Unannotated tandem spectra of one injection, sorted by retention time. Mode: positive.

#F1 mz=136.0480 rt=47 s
[91.0542,999]
[84.9597,588]
[76.0331,245]
[67.9893,202]
[56.9655,284]
[55.9348,291]

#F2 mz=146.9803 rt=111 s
[146.9807,30]
[142.0252,98]
[130.0081,30]
[124.0150,777]
[123.9644,999]
[123.0227,40]
[122.0194,136]
[118.0653,36]
[106.9634,31]
[105.9538,85]
[102.9706,26]
[100.1122,31]
[97.0079,118]
[88.9527,219]
[84.9599,50]
[84.0812,33]
[84.0446,34]
[64.9276,165]

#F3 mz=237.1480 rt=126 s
[237.1465,602]
[234.2854,54]
[219.1382,191]
[180.1101,69]
[179.1070,999]
[177.1284,159]
[173.1322,60]
[161.0952,74]
[159.1169,262]
[148.9575,53]
[137.0960,712]
[135.0807,59]
[131.0863,62]
[125.0961,111]
[123.0806,187]
[109.1011,58]
[107.0858,72]
[99.0804,55]

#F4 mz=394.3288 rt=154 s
[394.3294,999]
[393.3110,8]
[393.2594,7]

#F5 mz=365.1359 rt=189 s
[365.1359,424]
[203.9099,30]
[129.9876,999]
[90.9766,74]
[62.9822,208]

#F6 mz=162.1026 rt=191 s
[162.1023,999]
[147.8589,35]
[122.0707,37]
[116.0717,27]
[108.9471,30]
[105.0334,43]
[99.9164,32]
[67.9219,28]
[63.9531,35]

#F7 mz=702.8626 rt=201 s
[491.5273,67]
[362.9286,80]
[313.8418,55]
[226.9517,999]
[224.1404,58]
[158.9644,463]
[90.9765,515]

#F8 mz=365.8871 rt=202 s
[158.9639,49]
[141.9682,38]
[129.9877,999]
[90.9767,234]
[81.1089,33]
[62.9822,239]

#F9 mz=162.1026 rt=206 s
[162.1255,30]
[162.1025,999]
[162.0761,212]
[161.1074,199]
[161.0821,297]

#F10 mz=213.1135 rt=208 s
[213.1136,999]
[145.0428,50]
[88.0759,69]

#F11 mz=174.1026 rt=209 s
[174.1027,999]
[158.0699,34]
[134.0715,30]
[128.1438,122]
[100.1119,217]

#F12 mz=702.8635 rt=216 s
[521.0111,27]
[510.3933,27]
[362.9275,127]
[309.3752,27]
[294.9395,29]
[278.2323,26]
[226.9518,999]
[226.9291,40]
[199.0968,28]
[161.1212,26]
[158.9643,596]
[90.9767,415]
[84.0207,21]
[77.0129,27]

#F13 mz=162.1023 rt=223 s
[162.1024,999]
[134.0710,42]
[70.8847,27]

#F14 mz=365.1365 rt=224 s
[365.1390,330]
[240.7414,64]
[237.8763,60]
[158.9649,112]
[129.9876,999]
[90.9768,402]
[88.0192,76]
[62.9822,238]

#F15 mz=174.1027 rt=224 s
[174.1024,999]
[128.1434,114]
[100.1122,310]
[50.0663,43]

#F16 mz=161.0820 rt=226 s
[161.0818,999]
[137.9805,49]
[90.9770,35]

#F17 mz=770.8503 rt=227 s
[513.3748,66]
[483.3478,70]
[459.4927,57]
[362.9265,104]
[226.9516,999]
[209.0318,51]
[158.9646,504]
[111.9849,50]
[90.9769,489]

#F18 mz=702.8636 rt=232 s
[636.4611,31]
[362.9280,130]
[312.3811,29]
[296.0255,29]
[277.0309,28]
[226.9732,51]
[226.9519,999]
[224.9718,31]
[158.9644,503]
[98.9171,27]
[90.9767,526]

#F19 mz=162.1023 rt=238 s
[162.1023,999]
[122.0714,33]
[61.9901,24]

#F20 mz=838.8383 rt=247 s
[414.8739,106]
[381.1982,94]
[362.9281,102]
[361.4438,78]
[341.1114,85]
[335.8850,77]
[226.9519,999]
[167.8190,90]
[158.9644,525]
[90.9767,400]

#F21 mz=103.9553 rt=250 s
[62.9295,999]
[61.9631,52]
[59.0610,64]
[58.0657,58]

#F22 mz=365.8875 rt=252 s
[197.9746,51]
[129.9876,999]
[92.9802,44]
[90.9768,233]
[74.8913,50]
[62.9823,216]
[59.9079,41]
[54.9675,48]

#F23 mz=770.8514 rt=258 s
[286.2289,44]
[279.1476,41]
[226.9516,999]
[158.9642,393]
[90.9766,486]
[88.0300,36]

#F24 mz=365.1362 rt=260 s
[365.1375,333]
[352.6834,61]
[223.8662,59]
[158.9640,64]
[129.9876,999]
[93.0438,56]
[90.9769,436]
[67.0119,50]
[62.9823,268]

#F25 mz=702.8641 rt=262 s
[362.9287,104]
[333.9435,27]
[294.9371,24]
[235.2136,26]
[226.9518,999]
[161.1651,23]
[158.9644,539]
[90.9767,499]
[66.9396,23]

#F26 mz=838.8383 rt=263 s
[485.9269,64]
[362.9302,87]
[226.9519,999]
[226.9311,87]
[171.0260,59]
[158.9647,520]
[147.9613,63]
[139.0121,48]
[90.9768,382]
[64.0970,44]

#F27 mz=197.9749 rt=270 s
[129.9877,793]
[99.8631,60]
[90.9769,72]
[62.9822,999]

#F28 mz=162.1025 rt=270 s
[162.1024,999]
[121.0759,37]
[103.0230,47]
[94.8871,39]
[90.9098,35]
[55.9487,36]

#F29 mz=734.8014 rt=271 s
[721.7623,55]
[595.9097,47]
[519.2892,54]
[362.9285,80]
[226.9518,999]
[158.9641,468]
[146.9581,44]
[90.9767,447]
[87.1010,40]
[57.9940,38]

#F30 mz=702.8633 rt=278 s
[362.9263,123]
[359.1068,25]
[294.9365,35]
[226.9519,999]
[158.9642,522]
[90.9766,497]

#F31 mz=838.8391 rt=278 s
[471.3979,69]
[430.9166,91]
[362.9261,245]
[295.8613,63]
[293.8591,66]
[226.9517,999]
[158.9643,761]
[158.8174,61]
[135.9406,59]
[107.0527,53]
[90.9765,494]

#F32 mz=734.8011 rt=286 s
[638.9979,57]
[546.2709,63]
[467.2148,73]
[362.9288,68]
[284.0714,57]
[263.1637,61]
[226.9515,999]
[190.2460,63]
[186.0698,58]
[158.9645,511]
[118.1404,48]
[104.9893,62]
[104.0988,61]
[90.9764,601]

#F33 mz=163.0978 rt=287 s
[163.0978,999]
[122.0705,58]
[121.0649,87]

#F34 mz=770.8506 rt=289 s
[691.8622,35]
[468.4454,39]
[388.2531,33]
[362.9264,139]
[345.8356,30]
[331.0799,33]
[302.9257,42]
[226.9730,48]
[226.9516,999]
[223.7613,28]
[215.2751,36]
[162.8123,32]
[158.9639,601]
[90.9766,448]
[56.0574,23]

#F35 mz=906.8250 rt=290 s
[754.3474,98]
[362.9256,119]
[226.9514,999]
[199.1024,74]
[158.9640,534]
[141.9441,85]
[90.9767,374]
[56.0629,70]

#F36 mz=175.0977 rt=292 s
[175.0975,999]
[107.9671,232]

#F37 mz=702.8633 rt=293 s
[362.9277,127]
[294.9377,21]
[226.9517,999]
[158.9641,599]
[90.9766,461]

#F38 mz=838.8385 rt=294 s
[430.9134,57]
[411.9817,59]
[362.9270,200]
[289.1727,44]
[226.9517,999]
[171.8428,48]
[158.9641,665]
[111.0138,47]
[90.9765,439]

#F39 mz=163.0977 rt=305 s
[163.0974,999]
[147.0920,42]

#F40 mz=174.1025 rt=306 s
[174.1020,999]
[128.1433,84]
[100.1126,141]
[90.9111,56]
[86.0963,111]
[53.0264,50]

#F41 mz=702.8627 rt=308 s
[550.5153,21]
[362.9254,159]
[294.9383,27]
[226.9516,999]
[179.8727,23]
[158.9641,638]
[90.9766,521]

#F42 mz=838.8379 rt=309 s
[583.9338,42]
[446.7125,43]
[430.9175,61]
[377.2220,48]
[362.9276,158]
[226.9515,999]
[158.9642,521]
[90.9767,433]
[59.8930,37]

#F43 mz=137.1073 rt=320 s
[137.1073,999]
[111.0554,46]

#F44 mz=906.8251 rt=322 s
[430.9132,113]
[362.9283,99]
[333.1182,50]
[226.9517,999]
[158.9638,410]
[90.9768,274]
[50.8983,46]

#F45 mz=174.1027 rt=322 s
[174.1023,999]
[128.1437,60]
[100.1120,93]
[79.9819,46]

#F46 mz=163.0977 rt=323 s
[163.0975,999]
[147.9689,60]
[111.9518,57]
[74.0519,43]

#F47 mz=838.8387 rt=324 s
[694.4750,43]
[588.6395,47]
[430.9160,161]
[420.4672,47]
[362.9279,185]
[305.2372,45]
[294.9391,53]
[226.9516,999]
[158.9641,573]
[90.9766,457]

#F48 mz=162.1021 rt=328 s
[162.1026,999]
[162.0770,612]
[161.1071,87]
[161.0820,552]

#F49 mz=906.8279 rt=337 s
[774.1935,56]
[497.8766,62]
[489.5760,59]
[430.9114,81]
[417.9566,56]
[333.6673,58]
[247.9022,53]
[226.9517,999]
[158.9644,619]
[90.9767,255]
[81.8897,45]
[53.0805,49]

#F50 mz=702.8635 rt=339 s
[362.9286,112]
[226.9517,999]
[158.9643,492]
[90.9767,424]

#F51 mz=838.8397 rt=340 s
[680.4029,38]
[430.9145,135]
[362.9281,199]
[226.9519,999]
[167.9715,28]
[161.1284,28]
[158.9642,437]
[101.9599,35]
[90.9765,378]
[88.1233,31]
[65.0742,29]
[60.9935,25]

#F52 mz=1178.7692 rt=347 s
[1061.1962,36]
[430.9169,55]
[364.1019,43]
[362.9260,129]
[226.9517,999]
[190.1109,32]
[171.8896,33]
[171.8340,30]
[162.0167,33]
[158.9646,352]
[146.1623,29]
[136.9580,31]
[135.9048,33]
[113.9301,34]
[90.9767,303]

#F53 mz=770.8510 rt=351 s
[430.9133,52]
[362.9265,151]
[294.9382,49]
[227.9552,23]
[226.9517,999]
[158.9642,587]
[90.9767,519]

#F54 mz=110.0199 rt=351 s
[97.0095,48]
[96.0093,124]
[93.0447,34]
[88.0042,62]
[87.0041,999]
[86.0064,36]
[77.9989,49]
[72.9373,28]
[69.0450,68]

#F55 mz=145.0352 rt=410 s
[122.0193,420]
[121.9662,355]
[120.9809,121]
[118.9675,24]
[116.9720,22]
[103.9556,40]
[102.9703,254]
[99.0441,80]
[98.0966,27]
[98.0601,21]
[97.0077,31]
[85.9633,27]
[84.9598,999]
[62.9295,55]
[56.9653,29]

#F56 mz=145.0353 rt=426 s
[122.0193,456]
[121.9662,136]
[120.9809,113]
[118.9678,23]
[102.9704,245]
[99.0441,88]
[97.0076,32]
[85.9633,22]
[84.9599,999]
[71.0494,20]
[62.9295,21]
[56.9653,34]

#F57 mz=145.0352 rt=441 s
[122.0193,453]
[121.9662,135]
[120.9809,123]
[102.9703,259]
[99.0441,85]
[97.0076,36]
[85.9635,21]
[84.9598,999]
[71.0495,25]
[56.9653,30]

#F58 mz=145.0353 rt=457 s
[127.0390,21]
[122.0193,498]
[121.9661,100]
[120.9809,128]
[102.9703,225]
[99.0441,90]
[97.0078,29]
[85.9631,20]
[84.9598,999]
[71.0494,25]
[56.9653,36]

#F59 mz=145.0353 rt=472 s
[127.0390,23]
[122.0193,466]
[121.9662,88]
[120.9809,120]
[102.9703,251]
[99.0441,106]
[97.0076,32]
[85.9633,24]
[84.9598,999]
[71.0495,26]
[56.9653,30]

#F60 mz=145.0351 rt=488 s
[122.0192,455]
[121.9660,76]
[120.9808,115]
[102.9702,237]
[99.0441,92]
[97.0076,37]
[85.9631,20]
[84.9598,999]
[71.0494,22]
[56.9652,28]
